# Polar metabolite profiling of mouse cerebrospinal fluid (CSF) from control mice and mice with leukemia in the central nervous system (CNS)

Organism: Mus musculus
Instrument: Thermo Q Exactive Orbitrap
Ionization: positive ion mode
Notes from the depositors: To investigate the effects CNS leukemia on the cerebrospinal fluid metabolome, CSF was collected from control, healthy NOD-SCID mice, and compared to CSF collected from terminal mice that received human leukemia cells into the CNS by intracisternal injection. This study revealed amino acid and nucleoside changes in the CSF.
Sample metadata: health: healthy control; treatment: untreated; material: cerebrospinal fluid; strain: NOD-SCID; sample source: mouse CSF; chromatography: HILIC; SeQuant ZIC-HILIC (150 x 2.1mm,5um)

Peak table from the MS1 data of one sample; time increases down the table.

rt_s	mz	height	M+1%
524	186.039	1.1e6	-
524	272.076	1.1e6	-
524	304.102	1.1e6	-
524	304.113	1.0e6	-
524	324.128	1.0e6	-
524	342.119	9.6e5	-
524	161.092	9.5e5	-
524	324.091	8.9e5	-
524	305.084	8.2e5	-
524	272.087	8.2e5	-
524	338.107	8.0e5	-
524	175.071	7.7e5	-
524	352.086	7.7e5	-
524	136.060	7.5e5	-
524	246.060	7.5e5	-
524	85.028	7.4e5	-
524	348.092	7.2e5	-
524	258.059	7.0e5	-
524	410.128	6.9e5	-
524	227.066	6.7e5	-
524	170.128	6.5e5	-
524	228.050	5.8e5	-
524	390.102	5.5e5	-
524	370.114	5.2e5	-
524	254.086	4.8e5	-
524	391.086	4.2e5	-
525	147.028	3.0e6	-
525	288.070	1.4e6	-
525	154.086	1.4e6	-
525	362.107	1.1e6	-
525	198.097	1.1e6	-
525	129.018	1.0e6	-
525	288.107	8.4e5	-
525	312.128	6.9e5	-
525	117.018	6.6e5	-
525	300.070	6.2e5	-
525	234.076	5.7e5	-
525	170.092	5.2e5	-
525	219.133	4.9e5	-
525	190.034	4.7e5	-
525	331.879	4.6e5	-
525	100.039	4.1e5	-
527	132.035	2.5e6	-
527	164.084	1.2e6	-
527	352.104	1.0e6	-
527	403.084	8.3e5	-
527	197.044	5.8e5	-
527	501.155	5.4e5	-
529	316.204	2.8e6	28
529	256.081	1.8e6	-
529	206.065	1.5e6	-
529	318.129	1.1e6	-
529	113.034	1.1e6	-
529	347.058	1.0e6	-
529	386.145	9.7e5	-
529	349.123	9.3e5	-
529	235.100	6.5e5	-
529	226.070	6.5e5	-
529	269.112	5.9e5	-
529	326.107	5.7e5	-
529	332.181	5.3e5	-
529	427.273	4.9e5	-
529	173.044	4.1e5	-
530	501.053	2.8e6	-
530	132.084	2.8e6	-
530	260.076	2.3e6	-
530	391.052	1.7e6	-
530	78.067	1.7e6	-
530	707.074	1.3e6	-
530	450.046	1.2e6	-
530	132.088	1.2e6	-
530	605.061	9.8e5	-
530	132.060	9.7e5	-
530	132.092	8.2e5	-
530	495.061	7.9e5	-
530	396.113	6.4e5	-
530	230.095	6.3e5	-
530	221.084	5.9e5	-
530	307.065	5.2e5	-
530	370.133	4.5e5	-
530	287.123	4.3e5	-
530	271.043	4.1e5	-
532	448.049	2.8e6	-
532	719.056	2.7e6	-
532	107.065	2.7e6	-
532	497.059	2.5e6	-
532	336.052	2.4e6	-
532	135.095	1.8e6	-
532	342.043	1.6e6	-
532	285.046	1.5e6	-
532	442.059	1.4e6	-
532	503.050	1.4e6	-
532	393.049	1.3e6	-
532	179.040	1.2e6	-
532	319.112	1.2e6	-
532	177.043	1.1e6	-
532	87.079	1.0e6	-
532	87.055	9.8e5	-
532	342.102	9.7e5	-
532	721.053	8.2e5	-
